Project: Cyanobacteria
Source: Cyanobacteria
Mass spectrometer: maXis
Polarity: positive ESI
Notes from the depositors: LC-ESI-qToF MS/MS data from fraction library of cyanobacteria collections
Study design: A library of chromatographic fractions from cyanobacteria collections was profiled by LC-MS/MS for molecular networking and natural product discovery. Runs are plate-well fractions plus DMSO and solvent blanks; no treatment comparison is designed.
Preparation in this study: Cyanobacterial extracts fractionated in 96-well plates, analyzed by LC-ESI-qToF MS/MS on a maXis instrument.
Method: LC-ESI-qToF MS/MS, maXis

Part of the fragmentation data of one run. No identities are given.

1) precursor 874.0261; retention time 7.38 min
strong (>30%): 496.2458 646.3466 752.3842 755.4336 812.4883 813.5013 856.4816
medium (5-30%): 219.2100 294.9395 330.9089 395.1945 647.3500 659.3751 736.3881 756.4398 760.4426 773.4304 774.4562

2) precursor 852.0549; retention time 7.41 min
strong (>30%): 200.1145 218.1161 221.1739 228.1063 247.1731 248.1628 262.1462 304.1950 331.1992 332.2153 338.2588 348.2845 466.3426 486.3022 487.2894 739.9438 786.8049 799.3089

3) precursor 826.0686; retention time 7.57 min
strong (>30%): 366.1901 515.2640 516.2673 630.3260
medium (5-30%): 226.9588 301.1751 335.1759 354.2707 388.1905 431.9264 456.8961 478.5274 575.2992 631.3296 757.3516 761.0641 792.2783 808.9638

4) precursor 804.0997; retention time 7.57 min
strong (>30%): 116.0710 156.1020 243.1708 281.1352 366.1865 439.3486 440.3551 477.3097 493.2808
medium (5-30%): 128.1110 182.0660 213.1601 226.9520 282.1429 367.1864 449.3225 524.3930 544.3484

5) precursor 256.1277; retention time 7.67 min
strong (>30%): 102.0919 114.0520 164.7966 165.1672 165.9252 192.9773 193.0852 207.9028 213.9379 214.9229 219.2186 221.1174 227.2349 236.1378 243.1188

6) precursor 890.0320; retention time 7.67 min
strong (>30%): 166.9162 182.1198 226.9490 291.1777 309.6723 359.1461 402.1362 412.1682 466.1701 533.3919 572.3104 593.2743 593.8829 594.2822 600.8974 708.3420 709.3351 710.3437

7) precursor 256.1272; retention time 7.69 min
strong (>30%): 53.0709 123.1228 131.0713 133.0589 147.0546 155.0054 213.9234 224.1286

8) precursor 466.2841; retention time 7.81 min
strong (>30%): 173.0789 185.1485 214.2727 265.9719 283.9319 315.1917 353.8702 356.8754 358.1662 379.1507 386.2952 419.2647 425.1740 428.9166 437.1541 463.2921 463.3383 464.3048

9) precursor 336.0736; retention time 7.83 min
strong (>30%): 224.1275
medium (5-30%): 108.0957 129.9913 151.1021 177.0738 195.0862 196.1282 200.9585 225.1308 257.2615 265.9558 291.1168 300.9119 302.7214 311.9356 329.2057 330.1706 334.2260

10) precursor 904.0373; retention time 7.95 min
strong (>30%): 226.9525 593.2784 594.2809 708.3341 709.3427 710.3322
medium (5-30%): 114.9701 175.0300 267.1291 413.1805 427.8793 491.9125 498.8937 537.2483 538.2576 708.4218 783.9050 888.7905

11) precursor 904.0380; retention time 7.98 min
strong (>30%): 593.2744 594.2773 708.3385 709.3413
medium (5-30%): 182.1160 359.1409 394.1676 412.1681 413.1765 444.1924 466.1748 484.1844 595.2712 611.2766 612.2952 681.3459 710.3441 902.5248

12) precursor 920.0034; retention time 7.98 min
strong (>30%): 132.9878 140.0777 158.9628 226.9521 265.9689 445.1974 455.8297 460.8959 513.1929 518.8441 555.7916 570.8788 587.0936 610.2377 651.2285 724.3101 725.3170 808.9822

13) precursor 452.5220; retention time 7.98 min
strong (>30%): 110.1080 121.0667 127.0223 138.0510 156.0989 213.1586 264.1240 313.2271 323.8151 357.1541 359.1439 366.2076 367.8547 368.6721 389.7063 393.2187 399.2404 410.2484

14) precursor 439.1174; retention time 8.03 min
strong (>30%): 100.1126 116.0711 182.0645 243.1704 331.1456 385.2496 397.3083 399.2492
medium (5-30%): 121.0662 139.0573 150.0944 200.1304 242.1303 264.1244 320.6960 359.1399 398.3066 437.2330

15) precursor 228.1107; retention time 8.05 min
strong (>30%): 128.9318 128.9589 143.9619 145.9301 186.9560 204.9724
medium (5-30%): 95.0837 100.9389 143.9368 149.0139 158.9630 163.9393 187.9570 208.0842 226.1208

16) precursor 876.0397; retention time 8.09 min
strong (>30%): 563.2639 678.3314 874.5149
medium (5-30%): 223.1288 226.9520 238.1333 332.8341 376.1576 555.2663 564.2711 696.7473 733.7528 757.4611 770.9032 784.6571 816.5250 856.9921 859.4943

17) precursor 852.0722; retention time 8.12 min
strong (>30%): 329.1310 414.1860 415.1934 439.3520 440.3559 541.2842 542.2881
medium (5-30%): 128.1060 133.9835 156.1007 158.9729 226.9513 301.1421 312.2452 314.2636 479.3036 645.8359 711.0196

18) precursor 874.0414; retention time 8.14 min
strong (>30%): 563.2647 564.2675 678.3264 679.3317 752.4011 814.4863
medium (5-30%): 158.9657 182.1201 301.2103 399.2030 414.1816 436.1899 507.2447 650.3503 680.3295 768.2532 770.7708 835.2601

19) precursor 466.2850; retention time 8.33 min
strong (>30%): 161.0849 184.8939 220.9339 226.9455 232.1240 240.9636 242.2846 245.0278 264.9244 335.2962 383.1877 401.1548 462.5545 463.3030 463.7751 464.2886
medium (5-30%): 383.7255 463.1797

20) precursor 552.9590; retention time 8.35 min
strong (>30%): 105.0690 119.0905 198.1117 220.9337 226.9617 249.2387 262.2486 325.2807 346.9255 420.1860 479.2630 481.8808 514.4819 516.8138 532.5146 533.5060 551.3467
medium (5-30%): 339.1736

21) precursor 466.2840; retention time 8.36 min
strong (>30%): 129.9910 140.0679 155.1389 214.2608 228.9539 232.0844 278.9966 279.8516 327.9352 357.2472 397.0909 423.2304 427.2154 437.2283 463.1835 463.2826 464.2678 464.3025

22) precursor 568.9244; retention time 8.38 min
strong (>30%): 158.9620 172.9587 241.1989 294.9360 295.9418 362.9241 390.8465 411.1909 421.3257 434.9146 505.8031 514.4742 526.1548 565.3146 565.4092 566.3608 566.8946 567.3876

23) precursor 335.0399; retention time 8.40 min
strong (>30%): 185.8943 207.1377 223.0936 224.0961 258.2826 273.8786 289.1713 290.1298 291.2258 292.2286 293.1343 294.1506 303.7406 320.0801 332.3334 333.1572 333.1975 333.2730

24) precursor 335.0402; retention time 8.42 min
strong (>30%): 122.1113 129.9904 196.9764 199.0572 216.8706 223.0925 223.1256 233.0804 275.8910 277.1586 279.1701 332.3354 333.2806 333.3424

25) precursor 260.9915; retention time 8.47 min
strong (>30%): 128.9541 184.0535 189.0387 195.9972 215.1011 217.9682 220.1037 258.2849 259.0811 259.1043 259.1353 259.2853

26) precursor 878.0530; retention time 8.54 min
strong (>30%): 100.1104 158.9623 296.9105 306.1897 313.2895 325.1944 478.2437 497.2707 497.4837 609.8965 650.3582 759.4558 805.8749 812.7711 816.5296 835.4929 857.5574 874.4924

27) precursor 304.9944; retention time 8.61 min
strong (>30%): 152.8647 158.9654 163.0310 185.1190 202.8918 260.1331 289.1509 293.2638 302.2060 303.0990 303.1208 303.1466

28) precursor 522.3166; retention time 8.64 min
strong (>30%): 107.9696 240.2758 241.0940 256.2636 270.3273 281.9474 284.2881 315.1676 318.9346 388.8545 441.5058 481.3059 485.3006 507.4969 508.5286 519.3485 519.8514 520.5820

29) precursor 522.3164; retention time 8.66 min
strong (>30%): 161.0195 192.0912 228.2414 255.0543 268.3046 270.9189 271.3154 386.8671 403.7188 479.8310 487.2797 490.4921 501.7561 503.3087 508.5014 518.8452 519.3369 520.5838

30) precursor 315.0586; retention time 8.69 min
strong (>30%): 92.0611 175.0168 179.1403 191.9339 193.1573 213.9265 269.9403 281.1557 313.2099 313.2325
medium (5-30%): 250.9012 254.1650 270.1561 270.2837 295.0181 295.2164 297.1550 312.2979

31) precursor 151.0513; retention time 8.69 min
strong (>30%): 134.0957 135.1041
medium (5-30%): 86.1035 103.0573 107.0760 121.0886 123.0743 131.8724 132.0027 133.0888 134.1286 135.0082 136.1082 136.1623 139.0197 148.1137

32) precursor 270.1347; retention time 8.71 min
strong (>30%): 135.0012 169.1039 182.1844 185.8886 201.8751 205.2000 228.2382 238.1361 243.9233

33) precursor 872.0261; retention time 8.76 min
strong (>30%): 129.9845 145.1039 208.0781 217.0055 242.9233 326.0609 399.2164 424.8868 535.1221 577.2159 578.3449 613.8861 635.1125 662.3832 689.4536 729.4427 775.4479 803.7939

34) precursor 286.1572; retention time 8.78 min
strong (>30%): 135.0058 147.9973 172.0984 185.1133 210.1934 211.1206 216.9233 228.8970 244.8846 246.8851 258.1272 268.2977 284.0427 284.2946 284.3320

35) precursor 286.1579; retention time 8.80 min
strong (>30%): 225.2114 284.2920 284.3271
medium (5-30%): 91.1201 220.9310 236.0797 243.8859

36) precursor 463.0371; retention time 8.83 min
strong (>30%): 158.9705 214.2587 223.0666 242.2884 334.2666 393.1992 419.8487 424.2644 428.3037 428.8723 430.8943 443.2222 461.2042 461.2402 461.3068

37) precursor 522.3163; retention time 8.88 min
strong (>30%): 129.0561 233.1204 254.2988 264.1258 270.3148 293.1653 388.1174 408.2668 455.0533 518.8315 519.3070 520.4743

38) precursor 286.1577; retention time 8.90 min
strong (>30%): 284.2962
medium (5-30%): 150.1457 268.3011
weak (<5%): 70.0231 98.0979 128.0517 183.1773 189.7841 199.1587 214.2121 219.0336 223.0013 228.2357 283.9662 284.1440 284.2328

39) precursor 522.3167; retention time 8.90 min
strong (>30%): 184.8933 198.0733 199.0941 238.1090 239.0877 262.1112 271.3223 282.2785 312.7944 314.0805 338.2044 385.0182 393.8392 486.2967 519.3392 519.9017 520.4678 520.5802

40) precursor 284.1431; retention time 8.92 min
strong (>30%): 76.9042 143.0186 161.1004 163.1149 172.8829 174.9879 177.8747 181.1960 197.0213 207.9663 217.0820 221.2066 247.2577 259.2159 261.8179 267.2657 268.2590 282.2774

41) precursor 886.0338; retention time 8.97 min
strong (>30%): 226.9500 537.3220 662.3566 771.4483 773.4456
medium (5-30%): 140.0730 150.0358 153.0887 182.1227 354.8898 455.2776 540.9529 578.4170 579.3747 608.3661 720.4920 772.4514 839.4700

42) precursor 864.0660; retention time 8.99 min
strong (>30%): 128.1077 135.0802 156.1019 182.1164 213.1608 243.1703 355.1650 360.2357 389.1512 509.3177 510.3202 537.3107 538.3129 578.3675 622.3649 623.3687
medium (5-30%): 100.1136 624.3711

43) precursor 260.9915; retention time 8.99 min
strong (>30%): 162.1250 219.1098 240.1367 259.1164 259.2808

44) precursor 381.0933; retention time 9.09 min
strong (>30%): 94.0484 109.1027 109.1289 110.1083 116.9635 127.1103 175.9478 239.2376 239.2776 243.2872 289.1413 303.9701 364.2724 364.7968 365.3392 377.2671 378.7839 379.2721

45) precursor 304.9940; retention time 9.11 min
strong (>30%): 117.0712 120.0050 213.7872 277.0732 303.1465
medium (5-30%): 129.9825 167.1405 199.8701 219.9861 220.9376 234.8710 251.0340 303.1022

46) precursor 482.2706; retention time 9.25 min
strong (>30%): 480.5464
medium (5-30%): 127.1433 129.9912 161.1052 222.1040 254.2821 255.2860 271.1118 277.8878 283.1712 295.8284 309.2276 345.1231 395.2454 443.2630 479.2487 479.4424 479.6516

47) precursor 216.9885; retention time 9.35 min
strong (>30%): 129.0175 151.1471 156.1922 166.0793 179.0364 201.1350 212.1429 215.1277

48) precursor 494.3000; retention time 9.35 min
strong (>30%): 144.0725 173.0712 185.1325 207.0488 226.9563 236.8022 288.9286 464.2733 492.4421 492.5529
medium (5-30%): 205.0832 245.1092 331.1334 352.7932 411.1909 455.1344 491.2862 491.5336

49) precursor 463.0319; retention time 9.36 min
strong (>30%): 130.9917 185.1352 202.0930 237.1576 248.1284 305.1851 362.9358 393.2115 415.3947 439.7843 443.1673 460.4219 461.1736 461.3543

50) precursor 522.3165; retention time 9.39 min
strong (>30%): 131.0671 177.1113 226.9477 242.2824 250.9205 255.0928 264.2612 266.2873 269.9604 270.3147 330.8624 345.2388 384.2455 444.0064 464.5131 485.2880 519.3264 520.5718

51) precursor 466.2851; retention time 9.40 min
strong (>30%): 119.0867 183.0724 214.2530 226.9447 270.3136 299.0833 335.1224 368.2563 382.1728 385.2292 421.8455 424.2607 430.2875 441.1885 443.3441 463.2951 463.7758 464.1798

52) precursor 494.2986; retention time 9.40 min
strong (>30%): 220.9406 226.9486 281.9042 288.7957 288.9251 294.9400 312.3301 330.3232 362.9175 409.7561 420.8813 437.2511 455.1170 492.3075 492.5437 492.7926
medium (5-30%): 491.2894

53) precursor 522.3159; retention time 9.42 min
strong (>30%): 122.0961 165.9410 200.9575 207.0233 270.3146 279.1640 301.1761 381.2239 381.2978 386.2532 388.9372 439.8600 441.2260 456.3107 460.4311 485.7789 503.3162 520.2993

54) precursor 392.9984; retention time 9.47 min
strong (>30%): 123.0435 163.1023 168.0370 186.1170 215.1394 226.9535 253.8767 262.1015 288.1570 313.1641 324.1129 327.2304 335.3117 346.7897 375.8454 391.1879 391.2261 391.2958

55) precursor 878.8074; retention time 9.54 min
strong (>30%): 471.1037 473.1017
medium (5-30%): 116.0535 172.1140 226.9516 286.0374 472.1081 474.1075 475.1013
weak (<5%): 117.0602 139.1442 158.9746 270.9743 288.0448 289.0461 321.8736 522.5909 598.4908

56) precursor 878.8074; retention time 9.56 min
strong (>30%): 471.1042 473.1009
medium (5-30%): 172.1176 172.9689 243.1777 265.9639 268.0288 270.0162 311.9283 470.8354 472.1071 474.1053 475.0952 514.8211
weak (<5%): 395.1623 396.1687 465.2123 602.1615

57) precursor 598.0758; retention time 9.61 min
strong (>30%): 226.9528 595.3793 595.9227 596.3817
medium (5-30%): 93.0685 262.8304 267.1068 269.1272 286.0362 298.1720 460.8158 470.2844 527.2339 551.2696 587.4129 595.6614 595.8506 596.4124

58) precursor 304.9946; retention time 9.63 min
strong (>30%): 118.0657 123.0412 172.0986 261.1869 265.8845 267.9069 284.2845 303.1094 303.1434 303.1726 303.2203

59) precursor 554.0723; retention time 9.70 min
strong (>30%): 262.2534 492.5516 532.5092 533.5060 551.3530 551.8931 552.3569
medium (5-30%): 254.1389 280.2599 321.1737 340.3586 373.8603 417.2461 466.3509 492.4109 493.5562 543.8832 551.6393

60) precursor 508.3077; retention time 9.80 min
strong (>30%): 91.0519 114.1522 166.0940 177.1138 210.1177 226.9496 232.1243 254.2859 254.8797 256.2997 270.3157 305.1333 320.1906 329.0257 351.7142 475.3169 497.3040 499.8575
